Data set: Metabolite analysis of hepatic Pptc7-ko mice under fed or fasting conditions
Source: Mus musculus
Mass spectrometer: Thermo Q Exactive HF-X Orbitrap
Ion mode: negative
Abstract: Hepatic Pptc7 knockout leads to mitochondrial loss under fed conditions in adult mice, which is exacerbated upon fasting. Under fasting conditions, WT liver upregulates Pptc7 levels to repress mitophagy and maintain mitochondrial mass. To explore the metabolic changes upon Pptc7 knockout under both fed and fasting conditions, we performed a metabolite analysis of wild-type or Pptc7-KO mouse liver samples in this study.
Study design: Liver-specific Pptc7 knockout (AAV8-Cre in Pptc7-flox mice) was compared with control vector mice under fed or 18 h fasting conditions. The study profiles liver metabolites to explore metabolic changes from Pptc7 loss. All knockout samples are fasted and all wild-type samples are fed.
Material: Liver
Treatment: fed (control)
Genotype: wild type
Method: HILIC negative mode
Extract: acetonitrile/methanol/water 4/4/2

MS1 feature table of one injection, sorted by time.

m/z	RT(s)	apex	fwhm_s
406.002	679	3.7e6	4
266.940	679	2.8e6	4
288.979	679	9.5e5	3
116.928	680	5.0e6	17
111.008	680	4.6e6	5
384.967	680	3.8e6	3
211.001	680	2.5e6	3
213.845	680	1.6e6	3
444.068	680	1.5e6	3
273.038	680	1.4e6	4
480.973	680	1.3e6	3
132.914	680	1.3e6	4
324.946	680	1.1e6	4
130.957	680	1.0e6	17
154.876	680	9.7e5	4
464.098	680	7.5e5	3
133.112	680	7.5e5	3
462.945	680	7.5e5	3
480.954	680	6.5e5	3
296.052	680	1.8e6	5
501.132	680	1.7e6	3
429.105	680	1.4e6	4
134.894	680	1.3e6	5
396.000	680	1.1e6	4
214.249	680	1.0e6	3
388.014	681	5.7e6	4
140.011	681	2.8e6	4
215.046	681	9.2e5	4
543.969	681	2.2e6	3
73.029	681	1.2e6	56
114.935	681	9.6e5	21
451.087	681	8.2e5	3
337.898	682	8.1e5	14
304.061	683	3.4e6	5
236.953	683	2.2e6	13
315.927	683	1.8e6	12
653.156	683	1.0e6	4
307.115	683	7.8e5	6
286.912	684	4.7e6	12
146.965	684	4.6e6	11
314.930	684	3.0e6	11
288.909	684	2.1e6	12
326.074	684	1.1e6	4
293.945	684	8.5e5	13
287.912	684	8.4e5	11
393.905	684	7.4e5	5
156.943	685	9.6e5	18
234.976	685	9.4e5	20
210.931	685	5.1e6	14
156.998	685	4.4e6	64
336.899	685	4.1e6	16
430.836	685	4.1e6	11
371.869	685	3.5e6	11
312.899	685	2.3e6	11
294.888	685	2.2e6	12
136.990	685	1.9e6	7
209.934	685	1.3e6	14
474.843	685	1.3e6	12
338.067	685	1.3e6	4
335.903	685	9.5e5	16
432.833	685	9.2e5	11
274.881	685	8.8e5	13
242.080	685	7.5e5	4
310.956	685	7.5e5	14
395.088	685	7.3e5	6
334.897	685	6.7e5	12
220.065	686	1.9e6	4
448.846	686	9.0e5	12
76.969	686	7.8e5	3
184.985	686	8.1e5	3
527.971	687	2.5e6	8
252.491	687	2.4e6	4
145.050	687	1.1e6	6
414.876	687	7.3e5	13
263.476	687	6.9e5	8
201.025	688	2.9e6	10
157.005	688	1.5e6	64
396.865	688	1.5e6	13
247.057	688	1.4e6	5
288.146	688	9.3e5	5
293.486	688	8.1e5	7
350.861	688	6.4e5	13
76.969	689	8.7e5	5
337.000	689	4.5e6	5
414.977	689	2.0e6	4
237.950	689	1.6e6	13
467.036	689	1.2e6	4
352.858	689	9.7e5	11
95.979	689	9.2e5	44
492.955	689	8.2e5	4
234.929	689	7.3e5	12
300.979	689	6.7e5	3
252.485	690	2.8e6	3
391.909	691	5.2e6	11
311.902	691	3.6e6	12
293.891	691	3.2e6	12
372.866	691	2.4e6	11
508.813	691	2.2e6	11
412.825	691	1.8e6	12
155.946	691	1.4e6	16
431.835	691	1.2e6	11
469.886	691	1.2e6	7
550.770	691	1.1e6	11
364.889	691	1.0e6	11
295.920	691	7.8e5	12
628.747	691	6.5e5	11
234.921	692	4.6e6	14
254.961	692	1.1e6	14
307.115	692	9.7e5	5
294.942	692	7.2e5	14
490.803	692	6.4e5	11
522.965	693	1.3e6	3
275.089	693	1.0e6	3
199.001	693	1.0e6	3
76.969	693	8.4e5	14
540.976	693	7.8e5	3
462.999	693	6.4e5	3
444.988	693	4.2e6	3
272.883	693	2.7e6	18
261.073	693	1.9e6	3
290.099	693	7.1e5	3
400.022	694	4.6e6	3
154.975	694	4.5e6	3
518.006	694	3.8e6	3
232.952	694	3.1e6	2
384.033	694	2.8e6	4
74.024	694	2.2e6	22
546.076	694	2.1e6	3
314.888	694	2.1e6	2
319.044	694	1.7e6	3
330.989	694	1.7e6	3
409.879	694	1.6e6	7
188.962	694	1.5e6	3
312.979	694	1.3e6	3
477.999	694	1.2e6	3
236.988	694	1.1e6	2
310.930	694	1.0e6	2
378.027	694	9.1e5	3
461.976	694	7.5e5	2
410.877	694	7.0e5	3
334.126	694	6.9e5	5
478.088	694	6.9e5	3
156.936	694	4.1e6	8
322.930	694	4.0e6	3
426.890	694	3.6e6	7
226.942	694	3.6e6	3
422.018	694	2.0e6	3
261.038	694	1.8e6	4
254.929	694	1.6e6	10
579.962	694	1.6e6	3
210.028	694	1.5e6	4
148.964	694	1.4e6	3
391.868	694	1.4e6	6
373.857	694	1.1e6	6
400.907	694	9.3e5	2
420.022	694	9.0e5	2
387.010	694	8.6e5	3
288.006	694	7.6e5	3
547.057	694	6.8e5	3
539.955	694	6.7e5	3
460.028	695	1.9e6	3
519.994	695	1.7e6	3
79.956	695	1.4e6	3
482.010	695	1.4e6	3
402.995	695	1.2e6	9
324.918	695	1.1e6	2
384.886	695	8.3e5	3
482.962	695	1.5e6	4
314.906	695	9.2e5	3
590.769	695	7.6e5	4
197.895	695	7.0e5	8
117.018	696	4.3e6	6
198.918	696	8.2e5	4
80.962	696	8.2e5	8
158.925	696	7.7e5	4
454.813	696	6.7e5	3
216.928	697	5.3e6	4
296.869	697	4.1e6	6
334.881	697	1.4e6	4
394.846	697	1.4e6	3
273.002	697	1.3e6	4
292.923	697	1.1e6	3
494.781	697	9.1e5	4
276.895	697	8.1e5	4
530.802	697	8.0e5	4
336.887	697	7.6e5	3
572.759	697	7.3e5	4
514.780	697	6.9e5	4
236.903	697	5.7e6	6
254.921	697	5.4e6	10
275.125	697	5.4e6	5
392.857	697	4.6e6	4
313.891	697	4.3e6	10
236.910	697	4.0e6	10
512.791	697	2.7e6	4
315.879	697	2.7e6	6
486.857	697	2.2e6	6
452.824	697	2.1e6	4
352.850	697	1.8e6	8
504.867	697	1.5e6	6
